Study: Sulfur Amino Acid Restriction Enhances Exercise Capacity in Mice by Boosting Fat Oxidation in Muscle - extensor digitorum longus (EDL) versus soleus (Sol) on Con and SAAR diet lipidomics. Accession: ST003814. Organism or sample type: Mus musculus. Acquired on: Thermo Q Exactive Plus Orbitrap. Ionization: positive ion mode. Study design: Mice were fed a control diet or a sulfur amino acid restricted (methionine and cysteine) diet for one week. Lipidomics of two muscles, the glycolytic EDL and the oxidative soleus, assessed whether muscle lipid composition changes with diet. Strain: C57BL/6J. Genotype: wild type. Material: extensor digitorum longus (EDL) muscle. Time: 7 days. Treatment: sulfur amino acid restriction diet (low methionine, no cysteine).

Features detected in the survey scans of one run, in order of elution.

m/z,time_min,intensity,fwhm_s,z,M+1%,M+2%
295.263,9.32,3.6e4,66,-,-,-
708.030,9.32,3.1e4,77,-,-,-
508.457,9.32,3.0e4,9,-,-,-
291.268,9.32,2.8e4,12,-,-,-
340.259,9.32,2.8e4,45,-,-,-
564.359,9.32,2.5e4,11,-,-,-
482.324,9.35,2.0e5,10,1,23,-
457.350,9.35,1.1e5,13,-,-,-
642.515,9.35,7.1e4,9,-,-,-
297.279,9.35,5.2e4,51,-,-,-
522.473,9.35,2.9e4,7,-,-,-
790.703,9.37,3.4e5,10,1,49,13
762.672,9.37,2.8e5,10,1,46,17
804.719,9.37,2.8e5,10,1,49,14
425.287,9.37,1.2e5,18,1,20,-
775.667,9.37,9.5e4,10,1,51,-
673.588,9.37,8.2e4,10,1,43,-
834.730,9.37,7.7e4,12,1,69,-
405.333,9.37,6.4e4,7,-,-,-
435.368,9.37,6.4e4,13,-,-,-
311.255,9.37,5.1e4,10,-,-,-
734.641,9.37,5.0e4,9,-,-,-
440.410,9.37,3.7e4,10,-,-,-
696.526,9.37,3.5e4,6,-,-,-
576.374,9.37,3.2e4,49,-,-,-
799.667,9.37,3.1e4,7,-,-,-
557.445,9.37,2.5e4,19,-,-,-
513.419,9.37,2.3e4,21,-,-,-
832.635,9.40,2.9e5,10,1,46,-
369.347,9.40,1.8e5,10,1,23,-
403.305,9.40,1.5e5,16,1,24,-
423.383,9.40,1.3e5,13,1,26,-
456.452,9.40,6.4e4,9,-,-,-
442.436,9.40,5.3e4,9,-,-,-
385.294,9.40,4.8e4,13,-,-,-
759.717,9.40,3.8e4,107,-,-,-
524.504,9.40,3.4e4,7,-,-,-
582.458,9.40,3.2e4,6,-,-,-
520.348,9.40,2.5e4,16,-,-,-
495.272,9.40,2.2e4,13,-,-,-
253.252,9.42,8.5e4,10,-,-,-
510.488,9.42,6.7e4,13,-,-,-
496.472,9.42,6.2e4,13,-,-,-
277.215,9.42,5.3e4,19,-,-,-
542.260,9.42,4.0e4,15,-,-,-
364.160,9.42,3.7e4,95,-,-,-
297.130,9.42,2.6e4,25,-,-,-
462.270,9.42,2.4e4,10,-,-,-
518.369,9.45,1.7e5,12,1,24,-
598.489,9.45,8.4e4,10,-,-,-
382.170,9.45,4.7e4,125,-,-,-
720.468,9.45,4.1e4,7,-,-,-
434.326,9.45,4.0e4,15,-,-,-
690.406,9.45,2.9e4,32,-,-,-
594.378,9.45,2.8e4,19,-,-,-
321.279,9.45,2.7e4,54,-,-,-
588.447,9.45,2.6e4,6,-,-,-
257.190,9.45,2.3e4,10,-,-,-
283.205,9.47,6.8e4,12,-,-,-
336.225,9.47,3.5e4,13,-,-,-
574.432,9.47,3.1e4,9,-,-,-
285.221,9.49,3.5e5,12,1,25,-
788.609,9.49,3.4e5,10,1,39,10
309.182,9.49,2.9e5,10,1,20,-
304.227,9.49,2.9e5,10,1,23,-
674.463,9.49,1.4e5,9,1,39,-
413.323,9.49,1.2e5,13,1,21,-
287.200,9.49,9.8e4,10,-,-,-
637.306,9.49,8.0e4,10,-,-,-
654.332,9.49,7.5e4,9,-,-,-
323.198,9.49,6.9e4,10,-,-,-
436.399,9.49,4.9e4,12,-,-,-
478.447,9.49,4.5e4,10,-,-,-
337.235,9.49,3.2e4,9,-,-,-
290.256,9.49,2.4e4,28,-,-,-
870.549,9.52,9.6e4,31,1,55,-
278.245,9.52,7.0e4,10,-,-,-
490.447,9.52,6.9e4,13,-,-,-
315.253,9.52,5.2e4,9,-,-,-
688.984,9.52,4.8e4,58,-,-,-
289.216,9.52,2.9e4,16,-,-,-
472.291,9.52,2.8e4,16,-,-,-
436.290,9.52,2.7e4,16,-,-,-
725.397,9.52,2.7e4,10,-,-,-
314.305,9.52,2.6e4,6,-,-,-
546.364,9.52,2.6e4,16,-,-,-
391.341,9.54,2.6e5,13,1,20,-
335.221,9.54,1.5e5,24,-,-,-
336.326,9.54,9.9e4,21,-,-,-
464.431,9.54,6.9e4,15,-,-,-
267.210,9.54,6.1e4,12,-,-,-
345.180,9.54,5.3e4,9,-,-,-
440.279,9.54,4.2e4,109,-,-,-
392.228,9.54,2.8e4,64,-,-,-
293.175,9.54,2.7e4,28,-,-,-
526.483,9.54,2.6e4,10,-,-,-
285.130,9.54,2.6e4,58,-,-,-
309.130,9.54,2.3e4,9,-,-,-
252.167,9.54,2.3e4,21,-,-,-
354.336,9.57,1.0e5,22,-,-,-
690.979,9.57,9.5e4,64,1,46,33
335.198,9.57,7.3e4,9,-,-,-
357.203,9.57,7.1e4,21,-,-,-
772.729,9.57,6.9e4,92,-,-,-
341.157,9.57,5.0e4,138,-,-,-
650.005,9.57,4.8e4,124,-,-,-
295.115,9.57,4.2e4,122,-,-,-
376.318,9.57,4.0e4,16,-,-,-
333.279,9.57,3.8e4,10,-,-,-
336.201,9.57,3.7e4,10,-,-,-
453.441,9.57,3.6e4,6,-,-,-
269.190,9.57,3.1e4,9,-,-,-
271.242,9.57,3.0e4,24,-,-,-
472.217,9.57,3.0e4,32,-,-,-
360.207,9.57,2.8e4,28,-,-,-
290.159,9.57,2.6e4,10,-,-,-
744.583,9.59,3.5e5,12,1,42,11
554.463,9.59,9.9e4,10,-,-,-
326.305,9.59,4.8e4,10,-,-,-
317.247,9.59,4.2e4,12,-,-,-
689.982,9.59,4.2e4,57,-,-,-
474.379,9.59,3.7e4,13,-,-,-
674.592,9.59,3.0e4,6,-,-,-
604.406,9.59,2.9e4,12,-,-,-
467.276,9.59,2.9e4,9,-,-,-
329.156,9.59,2.8e4,32,-,-,-
532.384,9.59,2.5e4,25,-,-,-
305.247,9.62,2.7e5,22,1,21,-
528.426,9.62,4.7e4,15,-,-,-
846.549,9.62,3.3e4,25,-,-,-
414.285,9.62,2.5e4,15,-,-,-
372.347,9.64,3.1e5,10,1,20,-
667.635,9.64,7.0e4,12,-,-,-
394.329,9.64,4.4e4,7,-,-,-
491.392,9.64,3.9e4,91,-,-,-
399.347,9.64,3.4e4,87,-,-,-
608.473,9.64,3.2e4,7,-,-,-
450.306,9.64,3.1e4,21,-,-,-
438.227,9.64,2.4e4,7,-,-,-
729.650,9.64,2.4e4,10,-,-,-
411.310,9.67,1.7e5,16,1,30,-
291.268,9.67,5.3e4,25,-,-,-
498.452,9.67,4.4e4,23,-,-,-
458.384,9.67,3.8e4,19,-,-,-
538.387,9.67,3.5e4,7,-,-,-
323.294,9.67,3.0e4,22,-,-,-
595.382,9.67,2.9e4,15,-,-,-
337.213,9.69,1.0e5,9,-,-,-
522.204,9.69,6.9e4,7,-,-,-
709.026,9.69,6.3e4,98,-,-,-
591.430,9.69,3.1e4,83,-,-,-
297.130,9.69,2.7e4,10,-,-,-
474.342,9.69,2.6e4,28,-,-,-
501.340,9.69,2.6e4,15,-,-,-
253.216,9.69,2.5e4,31,-,-,-
287.237,9.71,3.5e5,22,-,-,-
687.603,9.71,2.7e5,13,1,51,-
497.468,9.71,1.8e5,10,1,34,-
364.342,9.71,1.2e5,12,-,-,-
369.297,9.71,1.2e5,12,-,-,-
477.146,9.71,1.0e5,7,-,-,-
327.135,9.71,9.3e4,10,-,-,-
255.210,9.71,8.5e4,16,-,-,-
446.420,9.71,6.8e4,10,-,-,-
420.404,9.71,6.2e4,12,-,-,-
429.088,9.71,5.9e4,9,-,-,-
519.450,9.71,5.6e4,7,-,-,-
584.573,9.71,5.1e4,10,-,-,-
269.226,9.71,4.9e4,19,-,-,-
576.251,9.71,4.8e4,7,-,-,-
392.373,9.71,4.6e4,10,-,-,-
267.120,9.71,3.9e4,139,-,-,-
400.269,9.71,3.8e4,117,-,-,-
570.557,9.71,3.7e4,6,-,-,-
376.232,9.71,3.2e4,83,-,-,-
743.593,9.71,3.2e4,7,-,-,-
557.445,9.71,2.7e4,29,-,-,-
780.569,9.71,2.7e4,28,-,-,-
347.315,9.74,2.0e5,10,1,25,-
510.436,9.74,1.2e5,9,-,-,-
270.279,9.74,1.0e5,13,-,-,-
456.404,9.74,4.9e4,12,-,-,-
573.499,9.74,4.8e4,10,-,-,-
709.585,9.74,3.6e4,9,-,-,-
502.316,9.74,3.3e4,6,-,-,-
462.146,9.74,3.0e4,10,-,-,-
420.258,9.74,2.9e4,35,-,-,-
710.272,9.76,3.4e5,9,1,55,31
353.266,9.76,3.3e5,10,1,16,-
331.284,9.76,1.4e5,10,-,-,-
611.168,9.76,1.1e5,7,-,-,-
688.212,9.76,1.1e5,7,1,48,-
693.221,9.76,8.6e4,9,1,43,-
409.294,9.76,5.9e4,19,-,-,-
766.739,9.76,3.9e4,9,-,-,-
520.348,9.76,3.0e4,26,-,-,-
602.354,9.76,2.9e4,73,-,-,-
414.321,9.76,2.6e4,27,-,-,-
646.588,9.76,2.5e4,6,-,-,-
679.635,9.79,2.8e5,13,1,47,-
